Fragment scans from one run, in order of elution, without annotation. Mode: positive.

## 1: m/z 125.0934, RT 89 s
strong (>30%): 107.081 125.095
medium (5-30%): 83.044 83.081 102.972 107.064 107.951

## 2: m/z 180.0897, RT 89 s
strong (>30%): 171.085 180.089
medium (5-30%): 126.049 151.065 159.086 162.079 171.801
weak (<5%): 105.032 120.049 133.063 139.061 143.097 157.975 175.985

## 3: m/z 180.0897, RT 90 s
strong (>30%): 171.085 180.089
medium (5-30%): 144.058
weak (<5%): 81.065 109.038 125.094 143.107 151.067 152.046 162.079 163.042 170.077 171.218 173.086

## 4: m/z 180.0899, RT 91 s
strong (>30%): 171.084 180.091
weak (<5%): 97.088 99.076 105.029 125.094 127.046 143.101 150.072 157.965 162.079 163.076 164.071 166.056

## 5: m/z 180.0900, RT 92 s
strong (>30%): 171.086 180.090
medium (5-30%): 143.106 151.063
weak (<5%): 85.060 124.989 125.092 139.960 144.106 150.062 161.058 162.079 170.066 172.087

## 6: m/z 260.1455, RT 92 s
strong (>30%): 143.104 171.085 180.090
medium (5-30%): 125.090 132.101 162.089 178.970 181.087 182.088 188.978 217.072 235.084 243.031 245.063

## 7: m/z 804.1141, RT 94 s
strong (>30%): 183.099
medium (5-30%): 184.102 644.007
weak (<5%): 180.087 420.793 504.528 517.994 532.664 575.949 592.441 622.985 629.939 630.513 644.997

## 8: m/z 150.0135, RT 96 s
strong (>30%): 97.984 104.011 104.990 105.030 106.033 128.014 139.051 147.057 150.015

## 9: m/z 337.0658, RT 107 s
strong (>30%): 181.083
medium (5-30%): 141.086 182.088 183.074 183.100 203.065 251.948 267.155 285.064 290.095 311.064 313.031 319.134 331.956

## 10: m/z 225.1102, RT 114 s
strong (>30%): 225.111
medium (5-30%): 157.037 163.076 163.931 186.960 203.057
weak (<5%): 167.103 187.965 210.911 221.079

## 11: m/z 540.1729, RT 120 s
strong (>30%): 303.085 337.105
medium (5-30%): 181.064 225.110 226.113 304.093 309.048 338.110 347.032 374.036 427.149 435.138 436.126 537.192

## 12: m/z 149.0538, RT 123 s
strong (>30%): 105.029 139.052
medium (5-30%): 106.028 121.037 146.957

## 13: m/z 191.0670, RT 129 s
strong (>30%): 144.099
medium (5-30%): 118.089 123.043 145.116 167.056 167.962 191.065
weak (<5%): 105.024 149.946 172.080 172.099

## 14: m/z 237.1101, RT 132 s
strong (>30%): 237.109
medium (5-30%): 99.042 133.075 134.062 153.082 160.078 163.073 169.052 174.017 212.940 215.058 219.061 220.098 234.099

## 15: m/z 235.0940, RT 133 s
strong (>30%): 235.091
medium (5-30%): 123.116 125.091 131.968 139.079 150.058 173.100 176.078 181.085 183.032 191.066 193.062 212.031 229.041

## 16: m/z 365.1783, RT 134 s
strong (>30%): 347.165 365.179
medium (5-30%): 243.095
weak (<5%): 116.067 147.034 161.060 173.071 181.047 186.963 219.098 225.999 230.066 233.067 348.232

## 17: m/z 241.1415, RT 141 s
strong (>30%): 241.140
medium (5-30%): 121.101 123.077 164.073 167.112 189.128 219.078
weak (<5%): 81.065 139.115 151.078 163.109 205.081 213.985 227.102

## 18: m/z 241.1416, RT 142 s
strong (>30%): 241.142
medium (5-30%): 95.046 123.077 127.087 132.101 153.086 159.077 178.099 197.128 223.103 228.093 228.122 239.093
weak (<5%): 126.053

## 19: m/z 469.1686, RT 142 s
strong (>30%): 251.127 467.242 469.166
medium (5-30%): 185.043 201.036 213.110 217.015 234.086 240.106 241.138 252.131 259.078 287.155 339.077

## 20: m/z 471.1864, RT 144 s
strong (>30%): 471.185
medium (5-30%): 137.057 261.107 281.135 283.149 469.258
weak (<5%): 181.046 209.077 243.083 251.035 263.123 283.117 376.130 386.074

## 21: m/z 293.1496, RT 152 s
strong (>30%): 293.150
medium (5-30%): 99.075 143.090 153.091 169.042 185.044 223.132 235.096 257.135 270.113 275.128 277.109 291.055 291.141

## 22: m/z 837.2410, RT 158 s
strong (>30%): 285.021 287.015
medium (5-30%): 156.009 181.051 249.115 267.124 286.022 575.209
weak (<5%): 237.106 251.129 283.149 284.981 440.176 572.703

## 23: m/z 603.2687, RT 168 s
strong (>30%): 415.164
medium (5-30%): 227.058 245.070 263.079 416.168
weak (<5%): 417.170 433.175

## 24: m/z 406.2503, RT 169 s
strong (>30%): 89.056 133.085 155.095
medium (5-30%): 124.077 178.112 179.071 186.122 221.138 233.086 235.139 258.079 267.088 304.109 333.200

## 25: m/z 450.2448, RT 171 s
strong (>30%): 450.243
medium (5-30%): 188.100 448.234
weak (<5%): 117.091 197.092 210.115 212.170 221.137 317.131 318.100 346.679 439.256 447.219 447.746

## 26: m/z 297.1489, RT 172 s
strong (>30%): 237.091 279.138 297.151
medium (5-30%): 99.041 99.077 199.074 211.074 213.090 223.075 224.076 225.091 251.106 261.125 280.143

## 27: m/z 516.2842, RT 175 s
strong (>30%): 516.283
medium (5-30%): 209.151 211.169 233.080 305.137 307.151 309.170 513.291 513.780
weak (<5%): 133.089 267.072 505.295 505.798 514.277

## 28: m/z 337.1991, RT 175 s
strong (>30%): 230.070 337.200
medium (5-30%): 105.029 225.069 271.153 285.064 313.063 335.182
weak (<5%): 123.039 209.084 233.076 234.096 240.051 264.173

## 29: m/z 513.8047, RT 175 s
strong (>30%): 181.045 188.102 191.139 209.152 211.176 213.131 233.078 234.090 302.985 303.113 305.132 307.149 412.685 511.289

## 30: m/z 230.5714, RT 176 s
strong (>30%): 105.030 179.002 197.012 215.022
medium (5-30%): 106.034 145.016 149.059 150.061 160.991 163.026 181.036 198.015 207.054 225.062

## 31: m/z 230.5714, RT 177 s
strong (>30%): 105.030 149.058 215.024
medium (5-30%): 106.033 145.013 150.059 160.991 163.026 179.001 181.035 197.011 198.014 207.052 225.067

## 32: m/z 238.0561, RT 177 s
strong (>30%): 105.030 149.057
medium (5-30%): 81.031 82.948 111.043 149.107 163.074 178.996 179.107 191.065 191.115 200.988 212.986 229.102

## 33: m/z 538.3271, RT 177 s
strong (>30%): 89.055 133.083 221.135 230.069
medium (5-30%): 87.042 144.074 155.096 177.111 243.157 257.042 325.165 505.154 535.284 536.253

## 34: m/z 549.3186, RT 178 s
strong (>30%): 337.106
medium (5-30%): 166.089 221.138 233.079 337.164 338.109
weak (<5%): 133.084 144.074 210.117 232.128 267.086 335.185 337.200 549.316

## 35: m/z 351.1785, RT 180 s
strong (>30%): 235.095 349.201 351.180
medium (5-30%): 113.098 187.113 277.103 293.133 294.139 333.220 349.169
weak (<5%): 121.091 257.130 265.130 329.671

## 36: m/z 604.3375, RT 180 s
strong (>30%): 133.083 604.336
medium (5-30%): 87.036 89.055 102.065 146.093 177.113 188.102 221.137 336.192 337.103 365.132 366.143 601.333

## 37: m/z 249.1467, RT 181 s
strong (>30%): 249.146
medium (5-30%): 90.964 133.064 146.038 153.049 161.094 164.046 175.106 192.990 199.075 207.095 211.030 228.115 237.142

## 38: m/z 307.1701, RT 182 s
strong (>30%): 107.045 131.047 305.131
medium (5-30%): 133.062 148.084 159.076 173.095 174.099 187.110 188.117 210.071 213.126 219.201 291.181

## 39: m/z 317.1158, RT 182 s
strong (>30%): 107.045 149.058
medium (5-30%): 105.029 133.062 150.064 158.998 185.040 194.046 219.017 249.028 251.098 260.099 291.041 315.155

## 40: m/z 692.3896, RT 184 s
strong (>30%): 689.905 690.393 692.391
medium (5-30%): 167.096 299.166 347.147 349.190 351.212 377.201 381.194 395.210 558.341 566.565 679.945

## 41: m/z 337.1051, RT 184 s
strong (>30%): 337.106
medium (5-30%): 335.183
weak (<5%): 131.033 151.108 205.056 220.101 223.122 227.112 243.989 249.977 273.150 289.141 326.672 335.140

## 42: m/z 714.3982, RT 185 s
strong (>30%): 714.401
medium (5-30%): 81.030 143.072 221.119 229.134 341.169 365.148 383.198 386.715 399.101 411.251 412.271 688.405 711.929

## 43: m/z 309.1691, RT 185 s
strong (>30%): 309.168
medium (5-30%): 133.096 213.126 223.103 245.068 251.165 257.993 268.070 291.168 291.191 293.170 307.127 307.154 307.183

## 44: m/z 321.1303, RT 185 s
strong (>30%): 321.131
medium (5-30%): 169.083 177.054 244.137 247.091 283.115 319.113 319.148 319.184
weak (<5%): 142.969 163.111 247.178 259.220 285.271

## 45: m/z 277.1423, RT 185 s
strong (>30%): 277.141
medium (5-30%): 95.051 99.042 123.038 161.052 189.124 197.059 217.070 219.101 235.045 242.135 247.080 249.061 259.168

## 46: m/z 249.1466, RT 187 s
strong (>30%): 249.146
weak (<5%): 105.023 107.047 131.047 133.105 153.091 161.134 185.128 204.099 207.058 226.953 231.137 233.070 240.122

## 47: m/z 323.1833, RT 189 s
strong (>30%): 249.146 321.167 323.184
medium (5-30%): 165.129 173.100 178.074 207.096 220.150 250.145 265.122 277.202 294.147 304.160 321.127

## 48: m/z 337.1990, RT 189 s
strong (>30%): 337.199
medium (5-30%): 335.184
weak (<5%): 113.058 115.039 156.099 191.104 227.033 237.110 270.104 281.088 285.214 321.185 326.171 330.134

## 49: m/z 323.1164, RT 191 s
strong (>30%): 107.046 151.078 200.042 321.166
medium (5-30%): 108.053 137.098 147.078 184.078 190.096 219.018 279.031 305.134 305.179 321.120

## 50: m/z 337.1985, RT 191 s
strong (>30%): 337.199
medium (5-30%): 335.183
weak (<5%): 125.094 143.118 168.976 181.012 205.074 208.099 215.068 228.101 265.127 292.155 295.055 301.102

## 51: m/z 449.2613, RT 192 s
strong (>30%): 251.125 335.142 335.182 393.226 433.253 447.241 447.284
medium (5-30%): 238.118 261.120 334.156 353.184 373.190 411.203 433.211

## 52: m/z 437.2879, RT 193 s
strong (>30%): 435.236 437.285
medium (5-30%): 99.080 109.100 195.102 263.099 265.137 267.152 350.109 353.140 377.194 423.793
weak (<5%): 249.140 379.213

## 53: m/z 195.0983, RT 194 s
strong (>30%): 195.099
medium (5-30%): 81.067 97.099 135.110 153.086 173.085 180.045 185.081 192.064
weak (<5%): 95.049 102.017 109.064 125.057 176.098

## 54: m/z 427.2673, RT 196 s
strong (>30%): 427.267
medium (5-30%): 425.218
weak (<5%): 97.057 123.079 147.084 149.092 213.111 266.111 321.177 341.187 379.266 393.076 396.252 420.990

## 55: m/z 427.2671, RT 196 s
strong (>30%): 425.244 427.268
medium (5-30%): 95.080 149.093 183.099 233.791 247.167 265.108 267.126 267.154 285.102 335.212 375.224 409.115

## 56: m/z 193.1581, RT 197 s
strong (>30%): 135.114 175.146 193.155
medium (5-30%): 81.066 85.059 106.068 107.084 119.078 133.103 134.098 135.038 163.037 167.075 175.052

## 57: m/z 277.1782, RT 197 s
strong (>30%): 277.178
medium (5-30%): 101.060 150.027 159.006 164.082 189.079 189.159 195.055 197.086 217.160 246.097 247.131 261.122 268.125

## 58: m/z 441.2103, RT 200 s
strong (>30%): 441.214
medium (5-30%): 85.054 125.091 143.099 155.072 207.131 233.080 439.223
weak (<5%): 119.085 126.050 142.938 227.142 234.153 289.185

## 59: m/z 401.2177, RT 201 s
strong (>30%): 401.220
medium (5-30%): 111.075 175.095 189.108 193.158 217.141 227.130 247.100 250.123 266.121 293.150 293.209 381.262 387.231

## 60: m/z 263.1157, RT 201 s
strong (>30%): 261.110
medium (5-30%): 99.079 123.075 127.092 170.186 175.942 192.091 216.104 227.013 231.044 242.134 245.116 245.148 263.119

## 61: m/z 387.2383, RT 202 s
strong (>30%): 171.104 387.241
medium (5-30%): 83.044 95.048 125.094 189.121 227.114 227.134 269.135 285.071 292.135 303.186 347.995 377.175

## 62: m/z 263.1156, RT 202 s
strong (>30%): 261.109 263.117
weak (<5%): 105.017

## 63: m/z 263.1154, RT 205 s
strong (>30%): 261.110 263.117

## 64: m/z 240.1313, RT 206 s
strong (>30%): 163.074
medium (5-30%): 105.030 117.087 164.077
weak (<5%): 123.041

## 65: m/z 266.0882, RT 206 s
strong (>30%): 105.031 163.073 212.988 253.019 266.086
medium (5-30%): 155.103 195.948 200.986 209.080 211.977 235.006 236.100 254.017 254.105

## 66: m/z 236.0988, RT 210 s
strong (>30%): 163.073
medium (5-30%): 105.028 107.049 115.073 129.066 161.128 168.092 171.095 181.093 217.123 219.134 219.161 227.105 236.096

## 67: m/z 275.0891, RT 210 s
strong (>30%): 275.092
medium (5-30%): 123.074 130.044 146.043 151.076 191.089 192.058 210.086 223.033 231.144 236.191 252.033 258.135 267.148

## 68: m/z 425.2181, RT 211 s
strong (>30%): 285.020 423.130 423.198 423.235
medium (5-30%): 98.072 127.079 139.107 223.141 225.092 249.138 253.150 285.128 286.023 387.237

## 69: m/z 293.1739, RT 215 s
strong (>30%): 123.039 183.099 293.172
medium (5-30%): 93.064 149.098 151.110 165.091 172.114 177.088 195.168 218.127 235.128 275.200 291.163

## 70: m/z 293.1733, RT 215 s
strong (>30%): 123.038 235.131 293.173
medium (5-30%): 93.067 137.094 159.058 165.091 167.142 177.089 183.099 190.050 217.083 237.135 246.161

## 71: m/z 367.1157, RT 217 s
strong (>30%): 365.136
medium (5-30%): 183.065 223.139 276.200 283.174 284.845 291.191 324.333 341.243 365.188 365.230 367.115
weak (<5%): 125.015 177.089

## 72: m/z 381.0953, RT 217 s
strong (>30%): 233.077 381.096
medium (5-30%): 99.075 140.041 151.113 167.104 195.136 223.133 234.076 345.205 366.998 378.187 379.178 379.211

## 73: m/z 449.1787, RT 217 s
strong (>30%): 449.180
medium (5-30%): 133.060 134.067 333.098 429.233 447.235 447.272
weak (<5%): 155.105 181.048 227.117 234.079 245.135 331.152 349.207

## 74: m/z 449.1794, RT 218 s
strong (>30%): 449.179
medium (5-30%): 333.098 447.235 447.267
weak (<5%): 133.061 193.115 203.132 227.130 245.149 249.144 259.158 351.216 429.249 446.263

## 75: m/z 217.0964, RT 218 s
strong (>30%): 217.098
medium (5-30%): 107.085 130.990 138.064 170.160 180.004 184.091 193.013 193.059 202.064 204.055 210.131 213.026
weak (<5%): 105.032

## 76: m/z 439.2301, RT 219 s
strong (>30%): 439.233
medium (5-30%): 95.078 195.106 312.124 436.272 437.156 437.218 437.256
weak (<5%): 169.087 190.088 263.090 338.037 419.278 425.174

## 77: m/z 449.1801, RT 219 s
strong (>30%): 149.020 149.059 449.180
medium (5-30%): 89.056 150.063 193.087 193.118 229.066 237.071 305.180 341.095 414.151 447.239 447.269

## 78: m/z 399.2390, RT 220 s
strong (>30%): 399.241
medium (5-30%): 97.097 99.044 108.045 109.098 125.090 183.137 209.120 227.128 231.127 243.064 379.019 379.249 397.207

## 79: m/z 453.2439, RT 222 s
strong (>30%): 451.225 451.269 453.248
medium (5-30%): 149.093 155.104 185.117 245.065 245.114 291.159 342.213 389.188 397.229 435.236 443.181

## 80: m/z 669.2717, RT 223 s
strong (>30%): 669.270
medium (5-30%): 185.095 227.145 267.144 337.103 338.107 353.099 549.232 550.230 609.256 666.379 667.279 667.327 667.367

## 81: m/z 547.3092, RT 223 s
strong (>30%): 213.115 227.126 245.138 337.104 341.202 387.200 511.289 529.304 530.305 545.342
medium (5-30%): 338.107 359.206 387.236 401.207

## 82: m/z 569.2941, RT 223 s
strong (>30%): 569.291
medium (5-30%): 143.104 227.160 261.112 311.130 381.190 533.309 565.343 566.291 566.369 567.294 567.338 567.379
weak (<5%): 107.082

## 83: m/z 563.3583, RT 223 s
strong (>30%): 561.339 563.357
medium (5-30%): 223.123 265.149 323.145 353.097 379.217 401.214 445.262 447.271 505.313 506.321 560.332 561.408

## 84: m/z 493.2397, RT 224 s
strong (>30%): 491.264 493.243
medium (5-30%): 127.108 241.107 249.146 273.187 293.174 323.136 361.167 361.213 429.307 477.322 490.320 491.307

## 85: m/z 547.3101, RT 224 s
strong (>30%): 337.104 338.109 545.347
medium (5-30%): 227.132 245.141 277.130 341.197 355.209 369.226 449.259 527.349 529.304 544.322 545.265

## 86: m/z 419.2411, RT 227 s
strong (>30%): 419.240
medium (5-30%): 399.244 417.228 417.265
weak (<5%): 149.014 162.102 177.071 177.107 230.141 303.159 388.214 400.239 401.231 417.299

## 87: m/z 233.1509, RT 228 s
strong (>30%): 233.150
medium (5-30%): 115.061 131.040 144.037 157.049 179.037 189.136 192.942 193.118 194.092 197.009 201.108 211.025 217.101

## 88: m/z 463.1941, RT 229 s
strong (>30%): 463.194
medium (5-30%): 461.254 461.293
weak (<5%): 127.074 191.146 243.087 260.163 261.109 280.262 295.194 325.161 359.193 360.135 460.325

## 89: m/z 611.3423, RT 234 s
strong (>30%): 609.328
medium (5-30%): 189.109 251.119 260.211 295.154 305.167 307.194 365.134 369.195 397.183 424.194 469.223 591.338 608.375

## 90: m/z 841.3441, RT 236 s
strong (>30%): 841.346
medium (5-30%): 339.198 721.301 781.332 782.334
weak (<5%): 280.180 531.276 533.259 601.250 661.286 722.285 722.313 839.411 839.469

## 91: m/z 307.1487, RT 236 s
strong (>30%): 245.071 263.079
medium (5-30%): 83.081 141.092 163.110 185.089 222.121 246.076 256.117 276.144 291.191 301.097 305.169 305.205

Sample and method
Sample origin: Homo sapiens
MS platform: maXis
Material: skin
Clinical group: healthy
Title: DrugMetabolism
Tags: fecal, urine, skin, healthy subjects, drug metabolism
